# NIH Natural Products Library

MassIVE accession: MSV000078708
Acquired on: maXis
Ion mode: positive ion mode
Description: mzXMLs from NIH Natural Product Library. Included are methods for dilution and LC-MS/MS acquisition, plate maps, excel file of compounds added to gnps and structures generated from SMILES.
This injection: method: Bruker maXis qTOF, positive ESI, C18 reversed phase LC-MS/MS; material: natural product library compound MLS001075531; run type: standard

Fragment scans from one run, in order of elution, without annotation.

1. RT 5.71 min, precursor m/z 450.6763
dominant [above 50% of base peak] at m/z 307.108.
major [15-50%] at m/z 164.925 165.058 170.027 198.028 222.019 245.991 255.967 257.105 270.137 276.054 286.135 295.195 307.166 308.224 309.116 325.114 344.098 359.255 365.058 420.185 432.100.

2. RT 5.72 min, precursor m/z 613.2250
dominant [above 50% of base peak] at m/z 326.094.
major [15-50%] at m/z 130.069 131.024 142.117 149.023 156.949 185.077 249.720 255.159 289.143 310.117 317.139 318.061 324.181 325.196 326.141 327.099 328.090 331.236 343.132 349.912 387.098.

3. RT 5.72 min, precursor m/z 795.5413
dominant [above 50% of base peak] at m/z 795.543.
major [15-50%] at m/z 310.124.
minor [4-15%] at m/z 156.942 175.047 190.920 206.108 238.071 272.061 329.243 360.210 415.896 442.869 451.853 462.483 478.260 509.214 516.710 545.081 567.120 602.957 648.951 660.010.

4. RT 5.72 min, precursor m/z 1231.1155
dominant [above 50% of base peak] at m/z 310.121.
major [15-50%] at m/z 311.126.
minor [4-15%] at m/z 107.971 129.102 190.956 283.096 308.060 312.130 313.125 427.791 514.130 541.731 561.669 677.277 729.747 759.080 859.347 867.576 896.694 944.011 1047.755 1099.928.

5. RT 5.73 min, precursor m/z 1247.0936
dominant [above 50% of base peak] at m/z 326.093.
major [15-50%] at m/z 167.916 263.166 307.770 328.097 329.095 348.183 364.377 461.833 470.932 549.877 558.861 628.045 674.260 784.063 832.959 887.136 937.789 950.449 951.050 1021.660 1068.850.

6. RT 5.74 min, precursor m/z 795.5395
dominant [above 50% of base peak] at m/z 795.542.
major [15-50%] at m/z 357.108.
minor [4-15%] at m/z 129.922 133.984 156.073 246.079 309.872 343.141 344.135 361.053 361.147 381.165 396.930 418.127 443.008 511.187 513.949 515.069 608.561 696.388 736.240 744.933.

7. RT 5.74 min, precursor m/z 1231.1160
dominant [above 50% of base peak] at m/z 310.116.
major [15-50%] at m/z 311.120.
minor [4-15%] at m/z 103.046 167.143 179.056 181.172 215.099 296.996 310.159 367.251 437.162 484.999 505.855 617.901 654.749 853.743 944.041 948.946 964.750 1027.375 1085.546 1086.287.

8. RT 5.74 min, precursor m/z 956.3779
dominant [above 50% of base peak] at m/z 297.112 487.225.
major [15-50%] at m/z 191.118 255.101 256.102 269.122 298.115 299.127 488.227 767.284.
minor [4-15%] at m/z 145.045 195.081 198.109 199.102 249.157 261.261 270.116 489.084 509.220 594.804 639.363 650.112.

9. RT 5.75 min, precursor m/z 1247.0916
dominant [above 50% of base peak] at m/z 326.095.
major [15-50%] at m/z 111.076 131.004 216.066 226.952 327.101 475.213 478.090 629.982 771.020 850.084 895.735 911.001 973.300 974.356 999.748 1038.883 1042.447 1076.241 1076.920 1078.854 1150.140.

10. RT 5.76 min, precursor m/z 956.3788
dominant [above 50% of base peak] at m/z 297.114.
major [15-50%] at m/z 226.958 255.103 257.103 286.950 334.035 437.183 480.971 488.224 760.984.
minor [4-15%] at m/z 254.892 298.074 298.120 299.110 464.068 598.766 700.138 732.174 738.072 766.243 814.168 830.032.

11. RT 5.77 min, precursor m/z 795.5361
dominant [above 50% of base peak] at m/z 795.539.
major [15-50%] at m/z 133.087 133.977 219.208 263.092 311.135 312.143 342.704 343.146 357.130 362.169 369.138 371.858 393.141 422.952 437.187 447.042 447.337 495.018 572.122 575.765 791.873.

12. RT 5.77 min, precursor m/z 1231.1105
dominant [above 50% of base peak] at m/z 310.121.
major [15-50%] at m/z 206.056 278.198 308.207 309.193 311.124 369.146 437.175 509.209 521.181 571.304 659.315 737.737 760.929 818.649 879.376 894.806 897.445 936.808 950.387 968.357 1035.518.

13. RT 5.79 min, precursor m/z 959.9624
dominant [above 50% of base peak] at m/z 255.099 297.113 298.112.
major [15-50%] at m/z 144.935 147.888 256.104 270.118 300.122 369.139 415.997 437.188 486.052 487.224 488.214 488.245 535.688 691.177 704.410 767.260 795.057 956.390 957.387.

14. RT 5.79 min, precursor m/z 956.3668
dominant [above 50% of base peak] at m/z 255.101 297.113 298.115 487.227.
major [15-50%] at m/z 161.022 191.115 228.902 256.108 269.114 282.952 299.130 332.893 353.143 383.200 425.152 468.891 488.232 611.885 710.880 766.266 919.044 953.652.

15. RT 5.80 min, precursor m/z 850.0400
dominant [above 50% of base peak] at m/z 808.003.
major [15-50%] at m/z 204.081 268.987 288.926 382.674 390.981 414.075 465.050 543.951 551.105 561.051 563.961 579.961 583.980 609.701 646.777 671.596 673.738 675.994 678.365 695.981 808.979.

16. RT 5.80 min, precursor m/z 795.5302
dominant [above 50% of base peak] at m/z 128.946 544.486 793.525 795.536.
major [15-50%] at m/z 270.717 372.876 396.082 437.199 440.890 444.979 505.833 513.020 524.585 539.117 547.048 573.952 589.157 591.982 660.092 675.413 689.916 737.671.

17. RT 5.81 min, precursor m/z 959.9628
dominant [above 50% of base peak] at m/z 255.103 297.115 298.117.
major [15-50%] at m/z 191.115 230.878 251.178 269.131 301.220 343.154 366.032 369.126 373.183 402.230 427.750 437.503 462.967 480.849 546.992 549.196 585.853 632.322 832.000.

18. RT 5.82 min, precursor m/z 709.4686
dominant [above 50% of base peak] at m/z 709.462.
major [15-50%] at m/z 133.998 324.927 496.902 509.209 707.459.
minor [4-15%] at m/z 123.074 157.106 175.039 182.966 292.901 305.195 334.380 350.895 414.866 453.140 467.117 467.870 497.040 499.808 593.179 673.175.

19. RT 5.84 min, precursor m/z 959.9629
dominant [above 50% of base peak] at m/z 255.106 297.111 298.111 487.231.
major [15-50%] at m/z 131.978 150.851 178.939 185.809 227.105 229.773 256.109 290.166 299.103 359.134 415.356 488.234 564.739 627.168 681.687 924.284 957.370 958.356.

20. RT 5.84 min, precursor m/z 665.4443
dominant [above 50% of base peak] at m/z 665.443.
major [15-50%] at m/z 123.939 135.021 217.919 259.947 350.907 402.250 469.888 617.293.
minor [4-15%] at m/z 312.872 343.147 345.144 364.180 429.844 434.789 451.261 554.756 565.851 599.088 624.534 652.963 663.420.

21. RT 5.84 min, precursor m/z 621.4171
dominant [above 50% of base peak] at m/z 621.417.
minor [4-15%] at m/z 127.079 187.948 257.128 264.961 289.158 315.210 335.295 340.817 341.405 343.154 353.110 354.169 374.904 386.113 428.842 430.286 473.133 613.260 619.273 619.377 619.446.

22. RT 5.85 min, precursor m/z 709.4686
dominant [above 50% of base peak] at m/z 709.474.
major [15-50%] at m/z 107.971 182.780 305.129 319.098 343.124 358.128 364.860 399.210 414.894 419.154 420.949 441.225 444.798 541.764 552.008 585.993 605.747 661.458 680.336 707.255 707.443.

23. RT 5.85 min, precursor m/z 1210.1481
dominant [above 50% of base peak] at m/z 289.155.
major [15-50%] at m/z 174.941 195.059 233.092 235.104 250.189 251.100 290.159 292.122 307.160 532.823 762.226 774.761 849.869 881.886 943.950 991.798 1032.767 1129.405.
minor [4-15%] at m/z 621.176 700.270 1022.635.

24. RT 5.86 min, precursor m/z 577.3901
dominant [above 50% of base peak] at m/z 577.394.
minor [4-15%] at m/z 239.064 289.004 289.143 307.187 309.168 310.124 311.135 341.246 364.943 367.236 392.860 471.952 495.275 499.946 507.513 510.225 536.122 555.947 567.594 570.500 575.407.

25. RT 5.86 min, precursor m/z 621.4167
dominant [above 50% of base peak] at m/z 621.417.
minor [4-15%] at m/z 125.054 129.990 220.279 273.155 288.145 290.946 293.130 310.124 330.932 357.149 376.142 389.012 419.109 430.872 459.240 533.052 539.690 546.624 561.136 619.416.
trace [below 4%] at m/z 332.022.

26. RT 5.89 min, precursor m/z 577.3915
dominant [above 50% of base peak] at m/z 577.395.
major [15-50%] at m/z 226.960 253.074 255.191 289.166 342.858 453.033 518.417.
minor [4-15%] at m/z 203.093 220.932 289.271 321.174 350.191 396.843 406.247 408.195 427.087 512.105 521.789.

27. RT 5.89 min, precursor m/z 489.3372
dominant [above 50% of base peak] at m/z 489.340.
minor [4-15%] at m/z 177.950 227.106 254.997 255.098 259.979 289.169 297.117 298.122 313.107 320.750 365.145 365.183 366.142 383.167 399.412 401.165 419.169 420.662 426.129 445.297 465.174.

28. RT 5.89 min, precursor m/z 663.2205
dominant [above 50% of base peak] at m/z 149.043.
major [15-50%] at m/z 115.052 134.016 149.100 150.041 166.070 174.016 201.095 217.068 226.950 258.113 276.130 277.138 363.135 424.161 504.937.
minor [4-15%] at m/z 212.071 219.102 290.023 314.115 353.873 416.147.

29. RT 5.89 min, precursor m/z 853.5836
dominant [above 50% of base peak] at m/z 853.583.
major [15-50%] at m/z 161.012 179.069 277.007 284.958 309.966 319.301 326.917 372.170 431.959 466.059 627.964 655.951 656.537 656.991 752.633 808.045 809.018 809.081 809.975 830.674 851.476.

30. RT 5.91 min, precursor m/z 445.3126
dominant [above 50% of base peak] at m/z 445.311.
minor [4-15%] at m/z 128.061 158.965 187.149 188.964 192.952 196.200 199.237 199.957 203.084 239.975 256.914 322.302 322.835 338.359 345.029 361.170 365.156 367.125 374.368 383.157 401.164.

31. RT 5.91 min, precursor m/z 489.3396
dominant [above 50% of base peak] at m/z 489.342.
major [15-50%] at m/z 132.077 135.002 193.118 256.105 308.853 331.826 335.393 419.182.
minor [4-15%] at m/z 184.882 212.210 227.107 232.162 255.103 298.109 319.713 365.152 367.148 371.152 420.181 430.116 457.769.

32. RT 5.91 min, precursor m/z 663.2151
dominant [above 50% of base peak] at m/z 149.043.
major [15-50%] at m/z 115.052 128.955 150.045 165.073 181.100 190.063 195.052 204.044 212.077 223.091 237.083 276.124 290.919 300.127 309.144 403.120 415.141 424.154 488.794 498.807 579.223.

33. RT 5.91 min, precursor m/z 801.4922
dominant [above 50% of base peak] at m/z 801.492.
major [15-50%] at m/z 226.950 311.201.
minor [4-15%] at m/z 135.002 231.002 263.980 282.875 298.868 326.964 344.139 396.058 396.094 405.077 466.833 481.254 516.099 538.391 623.082 640.385 660.245 723.667 798.523.

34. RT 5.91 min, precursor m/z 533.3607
dominant [above 50% of base peak] at m/z 533.361.
major [15-50%] at m/z 96.964 133.980 196.903 230.924 292.871 295.886 296.965 304.792 333.216 348.298 366.020 417.285 458.366 460.896 509.200 519.147.
minor [4-15%] at m/z 337.934 405.093 417.252 453.919.

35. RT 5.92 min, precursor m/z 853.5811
dominant [above 50% of base peak] at m/z 853.577.
major [15-50%] at m/z 219.824 283.894 317.937 344.117 350.865 350.899 369.134 377.951 434.859 447.838 486.859 545.792 559.906 565.141 662.871 675.992 712.988 807.982 808.024 808.968 809.023.

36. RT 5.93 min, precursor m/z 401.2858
dominant [above 50% of base peak] at m/z 401.286.
major [15-50%] at m/z 283.263.
minor [4-15%] at m/z 191.980 197.119 236.966 251.128 261.783 264.265 271.005 282.283 284.278 299.816 300.240 327.180 334.093 399.301.
trace [below 4%] at m/z 328.936.

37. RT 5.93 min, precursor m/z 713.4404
dominant [above 50% of base peak] at m/z 713.442.
minor [4-15%] at m/z 134.995 142.939 161.014 169.079 187.081 218.916 335.229 368.905 372.179 375.205 384.058 391.217 419.227 437.108 448.146 450.010 463.260 467.169 516.932 565.131 711.427.

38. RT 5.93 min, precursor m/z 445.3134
dominant [above 50% of base peak] at m/z 445.311.
major [15-50%] at m/z 146.998 174.976 264.906 287.308 352.003 400.459.
minor [4-15%] at m/z 184.158 248.828 255.802 257.128 258.307 271.002 277.223 290.101 342.137 359.266 360.149 395.203 405.165 437.220.
trace [below 4%] at m/z 172.060.

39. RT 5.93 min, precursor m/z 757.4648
dominant [above 50% of base peak] at m/z 757.468.
minor [4-15%] at m/z 133.984 188.065 215.093 278.889 283.086 331.185 343.135 371.168 375.208 375.887 401.173 465.239 475.943 486.943 510.737 520.826 545.866 559.736 588.138 616.951 751.079.

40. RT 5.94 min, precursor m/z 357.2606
dominant [above 50% of base peak] at m/z 357.260.
major [15-50%] at m/z 114.921 170.955 255.099 303.071 338.333.
minor [4-15%] at m/z 301.009 353.802.
trace [below 4%] at m/z 282.745.

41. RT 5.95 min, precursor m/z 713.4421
dominant [above 50% of base peak] at m/z 713.443.
major [15-50%] at m/z 463.264.
minor [4-15%] at m/z 139.070 171.101 220.935 274.924 279.138 287.154 288.926 291.021 301.890 303.141 304.233 357.130 368.152 406.275 424.791 441.145 464.201 464.261 517.900 519.328.

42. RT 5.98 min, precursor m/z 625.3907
dominant [above 50% of base peak] at m/z 625.390.
minor [4-15%] at m/z 124.046 143.060 155.075 156.077 171.064 199.091 200.103 229.107 235.132 238.873 243.119 259.115 271.155 287.141 303.130 308.147 371.670 391.199 478.151 515.281 623.432.

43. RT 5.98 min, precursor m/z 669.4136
dominant [above 50% of base peak] at m/z 669.416.
major [15-50%] at m/z 287.149.
minor [4-15%] at m/z 137.054 156.944 189.051 205.095 226.953 227.128 246.110 318.821 343.220 361.230 361.995 394.155 410.015 411.988 425.797 435.208 501.005 570.742 586.623 600.330.

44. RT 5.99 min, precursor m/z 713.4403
dominant [above 50% of base peak] at m/z 135.011 142.929 274.888 279.152 281.117 288.924 330.881 333.246 362.404 367.121 371.152 371.900 372.169 392.076 409.161 456.820 485.188 487.848 563.236 571.860 670.688 711.432.

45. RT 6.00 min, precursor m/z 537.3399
dominant [above 50% of base peak] at m/z 537.341.
minor [4-15%] at m/z 113.063 184.109 199.099 201.070 215.087 217.954 227.119 243.122 271.155 314.881 368.836 371.168 373.060 383.087 416.931 425.222 469.283 486.170 493.518 501.834 534.394.

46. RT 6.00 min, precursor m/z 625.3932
dominant [above 50% of base peak] at m/z 371.166 625.398.
major [15-50%] at m/z 149.894 220.941 254.844 294.183 315.180 335.123 337.101 342.284 347.165 357.134 358.161 359.240 435.216 530.931 565.074 576.754 602.024 610.477 622.401 622.436.

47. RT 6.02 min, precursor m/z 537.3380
dominant [above 50% of base peak] at m/z 537.344.
major [15-50%] at m/z 156.075 187.092.
minor [4-15%] at m/z 128.041 130.037 155.066 171.061 185.947 186.079 194.987 199.094 215.084 243.118 248.988 260.994 287.151 306.939 328.175 391.075 449.221 452.750 495.434.

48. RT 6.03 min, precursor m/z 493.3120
dominant [above 50% of base peak] at m/z 493.313.
minor [4-15%] at m/z 121.106 140.079 144.064 151.967 155.070 164.940 208.978 217.044 239.094 244.125 297.985 379.205 383.153 423.242 440.042 447.712 455.231 462.350 483.138 490.838 491.358.

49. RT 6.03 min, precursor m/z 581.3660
dominant [above 50% of base peak] at m/z 581.369.
major [15-50%] at m/z 133.986 142.060 184.901 186.088 200.103 214.997 220.938 243.016 263.092 295.096 306.875 323.042 325.174 367.060 395.132 395.274 401.220 418.347 436.933 451.146 452.674.

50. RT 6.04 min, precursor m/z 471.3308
dominant [above 50% of base peak] at m/z 241.158 351.132.
major [15-50%] at m/z 121.063 215.990 222.839 223.972 237.138 277.014 277.220 280.927 292.030 292.864 294.990 297.048 319.048 323.178 325.045 385.225 387.150 405.156 409.185 471.334.

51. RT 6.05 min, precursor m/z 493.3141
dominant [above 50% of base peak] at m/z 493.311.
major [15-50%] at m/z 113.023 128.952 132.986 142.055 148.169 203.050 215.087 220.929 224.023 266.061 287.126 289.146 298.112 357.164 367.137 368.152 372.181 420.157 424.172 435.283 437.202.

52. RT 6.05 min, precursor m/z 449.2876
dominant [above 50% of base peak] at m/z 449.285.
major [15-50%] at m/z 277.091 351.160 363.079 406.169.
minor [4-15%] at m/z 191.002 196.016 201.076 221.095 231.105 236.988 247.082 255.000 258.998 267.156 286.115 295.024 317.837 322.950 419.182 423.160 437.172.

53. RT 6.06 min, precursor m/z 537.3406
dominant [above 50% of base peak] at m/z 465.257 537.340.
major [15-50%] at m/z 102.053 132.984 185.080 185.099 188.065 274.137 304.153 341.210 360.853 371.153 387.138 401.221 441.179 454.934 509.120 531.996 534.335.
minor [4-15%] at m/z 160.185.

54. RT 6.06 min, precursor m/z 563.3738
dominant [above 50% of base peak] at m/z 563.374.
major [15-50%] at m/z 191.002 210.131 230.924 325.907 357.142 371.152 371.183 373.183 375.166 389.236 394.168 398.038 409.121 435.370 437.978 451.003 519.247 560.716.
minor [4-15%] at m/z 485.780 560.768 561.367.

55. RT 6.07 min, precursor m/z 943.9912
dominant [above 50% of base peak] at m/z 371.167 943.994.
major [15-50%] at m/z 271.090 357.142 360.909 372.180 401.930 467.096 538.082 574.062 585.776 598.104 615.771 675.294 738.980 746.004 781.318 820.358 835.310 857.283 880.278 935.944.

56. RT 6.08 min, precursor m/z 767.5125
dominant [above 50% of base peak] at m/z 357.136 767.518.
major [15-50%] at m/z 226.949 358.162 359.153 371.049 373.179 389.852 427.824 463.091 486.583 545.262 547.057 628.369 647.010 697.754 703.016 719.332 721.506 764.821 765.413 765.493.

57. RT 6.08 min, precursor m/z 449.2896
dominant [above 50% of base peak] at m/z 365.145 449.288.
major [15-50%] at m/z 107.965 144.952 175.044 176.993 187.062 213.962 221.006 222.978 238.098 240.985 248.191 284.001 292.905 346.373 383.165 387.156 390.186 401.162 401.221 405.165.

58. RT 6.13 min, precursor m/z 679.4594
dominant [above 50% of base peak] at m/z 679.456.
major [15-50%] at m/z 144.986.
minor [4-15%] at m/z 135.095 229.104 233.016 255.102 295.219 329.203 354.997 357.153 358.689 364.856 366.847 371.155 371.340 389.181 421.234 505.117 533.705 548.381 561.131 642.947.

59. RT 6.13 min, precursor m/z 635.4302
dominant [above 50% of base peak] at m/z 635.436.
minor [4-15%] at m/z 145.907 226.946 259.976 273.080 310.307 325.239 357.151 365.138 366.123 371.175 387.130 413.156 422.743 426.829 538.484 547.826 556.145 564.323 589.650 616.369 633.414.

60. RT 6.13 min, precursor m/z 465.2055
dominant [above 50% of base peak] at m/z 174.902 437.183.
major [15-50%] at m/z 146.112 189.038 214.956 245.053 258.899 260.111 266.948 273.004 292.037 321.157 327.195 330.212 365.148 366.161 372.177 383.158 384.165 401.169 419.175 420.177.
